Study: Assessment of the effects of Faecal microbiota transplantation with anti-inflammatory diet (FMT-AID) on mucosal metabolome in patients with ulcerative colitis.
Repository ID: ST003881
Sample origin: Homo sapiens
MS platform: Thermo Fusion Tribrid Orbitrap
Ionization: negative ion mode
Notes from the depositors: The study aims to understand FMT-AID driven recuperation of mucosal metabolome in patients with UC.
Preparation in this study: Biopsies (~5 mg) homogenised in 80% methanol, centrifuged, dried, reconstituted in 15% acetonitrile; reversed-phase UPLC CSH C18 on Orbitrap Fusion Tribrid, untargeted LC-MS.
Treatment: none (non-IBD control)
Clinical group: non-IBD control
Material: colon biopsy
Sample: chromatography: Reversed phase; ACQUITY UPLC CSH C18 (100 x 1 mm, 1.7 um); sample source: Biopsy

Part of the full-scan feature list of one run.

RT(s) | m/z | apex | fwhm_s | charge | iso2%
626 | 861.553 | 1.7e4 | 19 | - | -
626 | 123.009 | 1.6e4 | 84 | - | -
626 | 595.291 | 1.6e4 | 30 | - | -
626 | 341.270 | 1.6e4 | 12 | - | -
626 | 200.859 | 1.6e4 | 31 | - | -
628 | 586.317 | 1.4e5 | 10 | - | -
628 | 267.197 | 1.4e5 | 12 | - | -
628 | 301.218 | 1.2e5 | 7 | - | -
628 | 510.254 | 1.1e5 | 72 | - | -
628 | 419.154 | 7.5e4 | 7 | - | -
628 | 439.234 | 5.8e4 | 7 | - | -
628 | 215.922 | 5.3e4 | 28 | - | -
628 | 404.206 | 5.0e4 | 7 | - | -
628 | 377.187 | 4.9e4 | 7 | - | -
628 | 361.200 | 4.5e4 | 7 | - | -
628 | 454.236 | 4.2e4 | 74 | - | -
628 | 414.324 | 3.4e4 | 16 | - | -
628 | 289.185 | 2.4e4 | 7 | - | -
628 | 185.911 | 1.9e4 | 28 | - | -
628 | 435.289 | 1.6e4 | 106 | - | -
628 | 392.209 | 1.4e4 | 24 | - | -
628 | 551.307 | 1.3e4 | 24 | - | -
628 | 484.238 | 1.3e4 | 16 | - | -
628 | 154.015 | 1.3e4 | 26 | - | -
629 | 566.252 | 1.8e5 | 7 | - | -
629 | 355.205 | 1.4e5 | 7 | - | -
629 | 567.382 | 1.2e5 | 5 | - | -
629 | 465.225 | 7.7e4 | 10 | - | -
629 | 455.204 | 6.8e4 | 7 | - | -
629 | 699.334 | 5.2e4 | 5 | - | -
629 | 365.226 | 4.9e4 | 7 | - | -
629 | 357.202 | 3.7e4 | 7 | - | -
629 | 447.136 | 3.1e4 | 17 | - | -
629 | 743.415 | 2.2e4 | 10 | - | -
629 | 479.176 | 1.9e4 | 7 | - | -
631 | 429.175 | 1.8e5 | 9 | 1 | -
631 | 333.206 | 9.9e4 | 7 | - | -
631 | 494.327 | 9.1e4 | 10 | - | -
631 | 580.288 | 7.5e4 | 7 | - | -
631 | 458.178 | 5.7e4 | 10 | - | -
631 | 477.180 | 5.0e4 | 10 | - | -
631 | 502.272 | 4.9e4 | 5 | - | -
631 | 448.149 | 3.1e4 | 7 | - | -
631 | 452.280 | 2.9e4 | 16 | - | -
631 | 483.274 | 2.6e4 | 65 | - | -
631 | 482.304 | 2.4e4 | 52 | - | -
631 | 451.284 | 2.3e4 | 47 | - | -
631 | 533.212 | 2.0e4 | 7 | - | -
631 | 453.323 | 1.9e4 | 7 | - | -
631 | 103.040 | 1.8e4 | 33 | - | -
631 | 134.922 | 1.8e4 | 45 | - | -
631 | 270.208 | 1.8e4 | 7 | - | -
631 | 459.208 | 1.7e4 | 7 | - | -
631 | 369.302 | 1.5e4 | 9 | - | -
633 | 323.172 | 2.7e5 | 9 | - | -
633 | 243.197 | 2.2e5 | 9 | - | -
633 | 453.233 | 1.7e5 | 88 | - | -
633 | 283.228 | 1.2e5 | 9 | - | -
633 | 518.252 | 8.9e4 | 12 | - | -
633 | 509.289 | 6.1e4 | 46 | 1 | -
633 | 315.197 | 5.7e4 | 7 | - | -
633 | 299.223 | 4.7e4 | 17 | - | -
633 | 198.932 | 4.6e4 | 40 | - | -
633 | 341.180 | 4.3e4 | 74 | - | -
633 | 597.306 | 4.2e4 | 44 | - | -
633 | 155.002 | 3.0e4 | 55 | - | -
633 | 456.252 | 2.8e4 | 51 | - | -
633 | 481.355 | 2.7e4 | 9 | - | -
633 | 284.878 | 2.6e4 | 28 | - | -
633 | 184.916 | 2.3e4 | 40 | - | -
633 | 550.190 | 2.3e4 | 10 | - | -
633 | 423.253 | 2.1e4 | 119 | - | -
633 | 452.924 | 2.0e4 | 23 | - | -
633 | 473.250 | 1.9e4 | 31 | - | -
633 | 407.188 | 1.7e4 | 26 | - | -
635 | 377.274 | 2.2e5 | 39 | 1 | -
635 | 114.934 | 1.6e5 | 68 | - | -
635 | 355.323 | 1.2e5 | 10 | 1 | -
635 | 285.244 | 1.2e5 | 10 | - | -
635 | 316.949 | 9.0e4 | 39 | - | -
635 | 118.927 | 8.9e4 | 68 | - | -
635 | 365.232 | 7.5e4 | 9 | - | -
635 | 788.547 | 5.5e4 | 40 | - | -
635 | 293.180 | 4.2e4 | 45 | - | -
635 | 117.936 | 4.0e4 | 68 | - | -
635 | 493.225 | 3.5e4 | 44 | - | -
635 | 747.520 | 2.8e4 | 33 | - | -
635 | 542.252 | 2.1e4 | 9 | - | -
635 | 148.919 | 1.9e4 | 31 | - | -
635 | 349.239 | 1.6e4 | 17 | - | -
635 | 142.929 | 1.3e4 | 14 | - | -
636 | 552.369 | 2.9e5 | 7 | 1 | -
636 | 113.926 | 2.8e5 | 65 | - | -
636 | 101.934 | 2.5e5 | 67 | - | -
636 | 99.926 | 2.1e5 | 46 | - | -
636 | 117.919 | 1.7e5 | 65 | - | -
636 | 337.144 | 1.5e5 | 7 | - | -
636 | 416.339 | 1.3e5 | 10 | - | -
636 | 383.318 | 1.3e5 | 10 | 1 | -
636 | 98.939 | 1.1e5 | 63 | - | -
636 | 133.924 | 7.4e4 | 65 | - | -
636 | 102.932 | 6.2e4 | 49 | - | -
636 | 117.925 | 4.7e4 | 63 | - | -
636 | 145.924 | 3.8e4 | 31 | - | -
636 | 514.331 | 3.3e4 | 12 | - | -
636 | 118.933 | 2.6e4 | 75 | - | -
636 | 267.172 | 2.1e4 | 10 | - | -
636 | 514.286 | 2.1e4 | 58 | - | -
636 | 148.939 | 1.9e4 | 30 | - | -
636 | 415.145 | 1.6e4 | 9 | - | -
636 | 437.269 | 1.4e4 | 28 | - | -
638 | 526.317 | 1.5e5 | 7 | - | -
638 | 305.177 | 1.5e5 | 12 | 1 | -
638 | 546.394 | 1.3e5 | 10 | 1 | -
638 | 606.304 | 1.0e5 | 9 | - | -
638 | 378.242 | 8.3e4 | 7 | - | -
638 | 372.313 | 5.3e4 | 7 | - | -
638 | 478.295 | 3.4e4 | 37 | - | -
640 | 464.297 | 2.0e5 | 9 | 1 | -
640 | 683.339 | 2.0e5 | 5 | 1 | -
640 | 418.311 | 1.6e5 | 12 | 1 | 32
640 | 600.291 | 1.2e5 | 7 | - | -
640 | 522.275 | 9.6e4 | 7 | - | -
640 | 587.364 | 9.6e4 | 7 | - | -
640 | 475.308 | 8.5e4 | 7 | - | -
640 | 528.288 | 6.9e4 | 9 | - | -
640 | 464.341 | 6.3e4 | 10 | 1 | -
640 | 429.302 | 5.8e4 | 7 | - | -
640 | 465.299 | 5.4e4 | 7 | - | -
640 | 582.380 | 4.6e4 | 7 | - | -
640 | 549.293 | 3.4e4 | 5 | - | -
640 | 335.297 | 1.6e4 | 12 | - | -
640 | 355.286 | 1.2e4 | 9 | - | -
642 | 614.383 | 1.3e5 | 7 | - | -
642 | 333.185 | 4.8e4 | 10 | - | -
642 | 428.339 | 4.4e4 | 12 | - | -
642 | 116.079 | 4.3e4 | 9 | - | -
642 | 116.080 | 2.6e4 | 9 | - | -
642 | 562.247 | 2.2e4 | 7 | - | -
642 | 498.321 | 1.7e4 | 10 | - | -
643 | 239.060 | 1.7e5 | 7 | - | -
643 | 445.330 | 6.7e4 | 12 | 1 | -
643 | 476.254 | 2.2e4 | 14 | - | -
643 | 492.185 | 1.4e4 | 7 | - | -
645 | 544.267 | 2.8e5 | 16 | 1 | -
645 | 600.205 | 2.7e5 | 7 | 1 | -
645 | 576.205 | 1.4e5 | 7 | 1 | -
645 | 136.892 | 1.3e5 | 10 | - | -
645 | 592.267 | 6.8e4 | 10 | 1 | -
645 | 353.165 | 5.7e4 | 9 | - | -
645 | 329.024 | 5.2e4 | 84 | - | -
645 | 464.332 | 4.7e4 | 12 | - | -
645 | 135.895 | 4.4e4 | 12 | - | -
645 | 125.070 | 3.5e4 | 7 | - | -
645 | 277.145 | 3.0e4 | 10 | - | -
645 | 424.149 | 2.9e4 | 7 | - | -
645 | 199.171 | 2.6e4 | 9 | - | -
645 | 361.031 | 2.5e4 | 10 | - | -
645 | 624.205 | 2.3e4 | 10 | - | -
645 | 341.226 | 2.2e4 | 7 | - | -
645 | 125.071 | 2.1e4 | 9 | - | -
645 | 403.025 | 1.4e4 | 9 | - | -
645 | 166.015 | 1.3e4 | 17 | - | -
647 | 594.397 | 1.4e5 | 7 | 1 | -
647 | 496.343 | 1.2e5 | 14 | 1 | -
647 | 374.133 | 1.1e5 | 7 | - | -
647 | 447.334 | 8.5e4 | 9 | - | -
647 | 301.239 | 8.3e4 | 10 | - | -
647 | 317.213 | 7.7e4 | 7 | - | -
647 | 400.157 | 7.6e4 | 10 | - | -
647 | 408.253 | 7.2e4 | 7 | - | -
647 | 373.237 | 7.2e4 | 10 | - | -
647 | 442.168 | 6.8e4 | 12 | 1 | -
647 | 429.176 | 6.4e4 | 7 | - | -
647 | 391.209 | 4.3e4 | 9 | - | -
647 | 363.255 | 3.4e4 | 9 | - | -
647 | 558.239 | 3.4e4 | 9 | - | -
647 | 503.266 | 3.2e4 | 63 | - | -
647 | 612.255 | 2.9e4 | 9 | - | -
647 | 441.224 | 2.2e4 | 9 | - | -
647 | 370.183 | 2.0e4 | 9 | - | -
647 | 287.224 | 2.0e4 | 9 | - | -
647 | 534.239 | 2.0e4 | 16 | - | -
647 | 305.239 | 1.9e4 | 7 | - | -
649 | 299.224 | 2.7e5 | 12 | 1 | -
649 | 438.264 | 2.7e5 | 7 | - | -
649 | 494.327 | 1.5e5 | 9 | 1 | -
649 | 612.333 | 1.5e5 | 7 | 1 | -
649 | 774.421 | 1.4e5 | 5 | 1 | -
649 | 323.221 | 1.0e5 | 9 | - | -
649 | 313.239 | 1.0e5 | 7 | - | -
649 | 436.344 | 9.4e4 | 7 | - | -
649 | 403.165 | 8.0e4 | 12 | 1 | 38
649 | 397.237 | 7.3e4 | 9 | - | -
649 | 243.197 | 6.9e4 | 10 | - | -
649 | 593.408 | 2.3e4 | 19 | - | -
649 | 311.296 | 1.7e4 | 9 | - | -
649 | 385.192 | 1.4e4 | 7 | - | -
649 | 526.450 | 1.4e4 | 12 | - | -
649 | 311.260 | 1.3e4 | 12 | - | -
649 | 131.071 | 1.3e4 | 19 | - | -
650 | 347.260 | 2.4e5 | 7 | 1 | -
650 | 519.254 | 2.2e5 | 7 | - | -
650 | 489.262 | 1.5e5 | 7 | - | -
650 | 333.221 | 1.4e5 | 9 | - | -
650 | 506.198 | 1.1e5 | 14 | - | -
650 | 293.176 | 9.2e4 | 10 | - | -
650 | 650.279 | 9.0e4 | 12 | - | -
650 | 458.269 | 8.5e4 | 9 | 1 | -
650 | 521.250 | 6.1e4 | 5 | - | -
650 | 115.923 | 4.4e4 | 47 | - | -
650 | 277.181 | 4.0e4 | 9 | - | -
650 | 700.308 | 3.9e4 | 7 | - | -
650 | 335.218 | 3.4e4 | 10 | - | -
650 | 532.342 | 2.7e4 | 9 | - | -
650 | 562.390 | 2.1e4 | 10 | - | -
650 | 546.272 | 1.9e4 | 12 | - | -
650 | 380.258 | 1.8e4 | 7 | - | -
652 | 554.384 | 2.6e5 | 9 | 1 | -
652 | 709.409 | 2.6e5 | 7 | 1 | -
652 | 504.311 | 1.0e5 | 7 | - | -
652 | 581.323 | 7.6e4 | 7 | - | -
652 | 476.259 | 5.8e4 | 14 | - | -
652 | 367.247 | 5.0e4 | 14 | - | -
652 | 384.162 | 3.6e4 | 21 | - | -
652 | 351.187 | 2.8e4 | 10 | - | -
652 | 476.296 | 2.6e4 | 14 | - | -
652 | 353.185 | 1.8e4 | 7 | - | -
652 | 284.224 | 1.8e4 | 14 | - | -
654 | 594.283 | 6.5e4 | 10 | 1 | -
654 | 511.293 | 6.0e4 | 5 | - | -
654 | 528.275 | 4.8e4 | 7 | - | -
654 | 504.275 | 3.4e4 | 7 | - | -
654 | 727.420 | 2.0e4 | 12 | - | -
654 | 399.186 | 1.7e4 | 9 | - | -
654 | 118.030 | 1.3e4 | 51 | - | -
656 | 635.481 | 6.5e4 | 5 | - | -
656 | 466.351 | 2.4e4 | 7 | - | -
656 | 335.237 | 1.7e4 | 10 | - | -
657 | 590.348 | 2.7e5 | 7 | 1 | -
657 | 534.319 | 1.8e5 | 9 | 1 | -
657 | 249.186 | 1.0e5 | 7 | - | -
657 | 365.271 | 9.3e4 | 9 | 1 | -
657 | 552.205 | 8.1e4 | 7 | - | -
657 | 566.257 | 4.8e4 | 7 | - | -
657 | 588.255 | 3.0e4 | 9 | - | -
657 | 173.926 | 2.1e4 | 12 | - | -
657 | 100.935 | 1.8e4 | 14 | - | -
657 | 132.868 | 1.2e4 | 9 | - | -
659 | 383.191 | 1.5e5 | 9 | - | -
659 | 614.348 | 1.2e5 | 7 | - | -
659 | 248.961 | 9.0e4 | 9 | - | -
659 | 146.966 | 8.3e4 | 5 | - | -
659 | 369.160 | 7.6e4 | 7 | - | -
659 | 192.929 | 7.3e4 | 14 | - | -
659 | 102.957 | 5.8e4 | 9 | - | -
659 | 129.976 | 5.8e4 | 23 | - | -
659 | 316.949 | 5.5e4 | 7 | - | -
659 | 522.395 | 5.1e4 | 14 | 1 | -
659 | 571.289 | 4.7e4 | 9 | - | -
659 | 115.923 | 4.5e4 | 21 | - | -
659 | 412.193 | 4.1e4 | 7 | - | -
659 | 146.923 | 3.9e4 | 16 | - | -
659 | 461.329 | 2.5e4 | 21 | - | -
659 | 559.324 | 2.4e4 | 7 | - | -
659 | 463.344 | 2.3e4 | 24 | - | -
659 | 129.936 | 2.1e4 | 12 | - | -
659 | 428.188 | 2.1e4 | 12 | - | -
659 | 319.192 | 2.0e4 | 24 | - | -
659 | 525.305 | 1.9e4 | 16 | - | -
659 | 747.521 | 1.8e4 | 14 | - | -
659 | 537.418 | 1.8e4 | 12 | - | -
659 | 465.359 | 1.8e4 | 7 | - | -
659 | 515.306 | 1.7e4 | 16 | - | -
659 | 473.239 | 1.6e4 | 14 | - | -
659 | 87.009 | 1.6e4 | 10 | - | -
659 | 148.919 | 1.6e4 | 10 | - | -
659 | 600.325 | 1.5e4 | 12 | - | -
659 | 473.250 | 1.5e4 | 17 | - | -
659 | 148.939 | 1.4e4 | 12 | - | -
659 | 146.939 | 1.4e4 | 14 | - | -
659 | 194.067 | 1.3e4 | 51 | - | -
659 | 364.126 | 1.3e4 | 12 | - | -
659 | 476.315 | 1.3e4 | 10 | - | -
659 | 92.007 | 1.3e4 | 16 | - | -
659 | 185.118 | 1.2e4 | 31 | - | -
659 | 159.066 | 1.2e4 | 35 | - | -
659 | 113.024 | 1.2e4 | 10 | - | -
661 | 283.265 | 2.7e5 | 10 | 1 | -
661 | 306.253 | 2.7e5 | 9 | - | -
661 | 434.269 | 2.2e5 | 9 | 1 | -
661 | 676.308 | 6.6e4 | 12 | - | -
661 | 373.237 | 6.0e4 | 5 | - | -
661 | 561.356 | 5.9e4 | 7 | - | -
661 | 617.419 | 5.9e4 | 7 | - | -
661 | 351.254 | 4.0e4 | 9 | - | -
661 | 339.255 | 3.8e4 | 16 | - | -
661 | 598.292 | 3.7e4 | 12 | - | -
661 | 520.342 | 2.5e4 | 7 | - | -
661 | 329.270 | 2.4e4 | 12 | - | -
661 | 389.271 | 2.2e4 | 17 | - | -
661 | 520.378 | 2.2e4 | 9 | - | -
661 | 325.276 | 2.0e4 | 12 | - | -
661 | 470.199 | 1.9e4 | 7 | - | -
661 | 582.512 | 1.9e4 | 21 | - | -
661 | 102.933 | 1.9e4 | 7 | - | -
661 | 162.020 | 1.8e4 | 124 | - | -
661 | 103.040 | 1.6e4 | 16 | - | -
661 | 145.087 | 1.4e4 | 58 | - | -
661 | 385.312 | 1.4e4 | 7 | - | -
663 | 626.279 | 2.4e5 | 12 | 1 | -
663 | 557.322 | 2.0e5 | 10 | - | -
663 | 540.364 | 1.0e5 | 12 | 1 | -
663 | 612.263 | 1.0e5 | 12 | 1 | -
663 | 587.375 | 9.0e4 | 7 | - | -
663 | 398.329 | 7.0e4 | 9 | 1 | -
663 | 325.239 | 6.7e4 | 10 | - | -
663 | 540.352 | 6.5e4 | 19 | - | -
663 | 540.292 | 3.8e4 | 12 | - | -
663 | 491.361 | 3.4e4 | 31 | - | -
663 | 277.124 | 2.8e4 | 35 | - | -
663 | 250.145 | 1.7e4 | 14 | - | -
663 | 468.282 | 1.2e4 | 30 | - | -
664 | 135.083 | 4.5e4 | 14 | - | -
664 | 541.359 | 3.7e4 | 16 | - | -
664 | 135.084 | 2.7e4 | 16 | - | -
664 | 508.343 | 2.4e4 | 9 | - | -
664 | 251.093 | 2.2e4 | 35 | - | -
666 | 123.344 | 6.7e4 | 7 | - | -
666 | 113.070 | 4.3e4 | 7 | - | -
666 | 653.408 | 3.4e4 | 9 | - | -
666 | 113.071 | 2.3e4 | 7 | - | -
666 | 311.260 | 1.6e4 | 7 | - | -
668 | 271.229 | 2.6e5 | 9 | - | -
668 | 552.205 | 1.8e5 | 9 | 1 | -
668 | 452.299 | 1.2e5 | 11 | - | -
668 | 452.295 | 9.0e4 | 11 | - | -
668 | 485.282 | 5.1e4 | 12 | - | -
668 | 478.312 | 4.5e4 | 7 | - | -
668 | 512.300 | 3.0e4 | 19 | - | -
668 | 299.032 | 2.9e4 | 16 | - | -
668 | 313.276 | 2.5e4 | 9 | - | -
668 | 403.025 | 1.5e4 | 25 | - | -
668 | 487.278 | 1.2e4 | 7 | - | -
669 | 563.506 | 1.6e5 | 7 | 1 | -
669 | 400.149 | 1.4e5 | 7 | - | -
669 | 646.429 | 1.3e5 | 7 | 1 | -
669 | 368.282 | 1.1e5 | 7 | - | -
669 | 468.183 | 1.0e5 | 11 | 1 | -
669 | 379.181 | 8.4e4 | 7 | - | -
669 | 209.095 | 8.3e4 | 106 | - | -
669 | 429.181 | 6.5e4 | 9 | - | -
669 | 257.213 | 6.1e4 | 11 | - | -
669 | 519.253 | 5.4e4 | 7 | - | -
669 | 355.265 | 5.1e4 | 7 | - | -
669 | 513.324 | 4.7e4 | 7 | - | -
669 | 588.255 | 4.4e4 | 7 | - | -
669 | 454.204 | 2.9e4 | 9 | - | -
669 | 431.176 | 2.7e4 | 11 | - | -
669 | 467.375 | 2.4e4 | 11 | - | -
669 | 339.174 | 2.3e4 | 16 | - | -
669 | 396.199 | 2.0e4 | 7 | - | -
669 | 257.140 | 1.6e4 | 35 | - | -
669 | 221.132 | 1.6e4 | 61 | - | -
669 | 210.041 | 1.5e4 | 53 | - | -
669 | 169.014 | 1.5e4 | 58 | - | -
669 | 507.371 | 1.4e4 | 9 | - | -
669 | 433.274 | 1.3e4 | 30 | - | -
669 | 166.015 | 1.3e4 | 18 | - | -
671 | 717.412 | 2.4e5 | 5 | 1 | -
671 | 758.426 | 1.4e5 | 11 | 1 | -
671 | 413.248 | 1.4e5 | 5 | - | -
671 | 417.225 | 1.3e5 | 7 | - | -
671 | 478.329 | 1.2e5 | 9 | 1 | -
671 | 249.150 | 1.0e5 | 14 | 1 | -
671 | 695.459 | 5.7e4 | 7 | - | -
671 | 528.274 | 5.6e4 | 7 | - | -
671 | 426.173 | 5.0e4 | 9 | - | -
671 | 584.359 | 4.9e4 | 7 | - | -
671 | 299.202 | 4.7e4 | 7 | - | -
671 | 447.277 | 3.6e4 | 5 | - | -
671 | 403.308 | 3.3e4 | 7 | - | -
671 | 411.208 | 3.3e4 | 7 | - | -
671 | 130.947 | 2.8e4 | 7 | - | -
671 | 410.178 | 2.7e4 | 16 | - | -
671 | 295.203 | 1.3e4 | 12 | - | -
673 | 399.276 | 2.2e5 | 5 | 1 | -
673 | 389.248 | 7.5e4 | 5 | 1 | 32
673 | 702.324 | 3.4e4 | 12 | - | -
673 | 492.347 | 3.3e4 | 7 | - | -
675 | 77.270 | 1.6e5 | 9 | - | -
675 | 506.326 | 1.6e5 | 9 | - | -
675 | 652.294 | 1.4e5 | 9 | 1 | -
675 | 448.284 | 9.5e4 | 11 | - | -
675 | 583.338 | 8.8e4 | 9 | - | -
675 | 558.316 | 8.5e4 | 9 | - | -
675 | 513.065 | 8.4e4 | 5 | - | -
675 | 557.110 | 7.1e4 | 5 | - | -
675 | 173.468 | 4.2e4 | 9 | - | -
675 | 276.161 | 1.7e4 | 28 | - | -
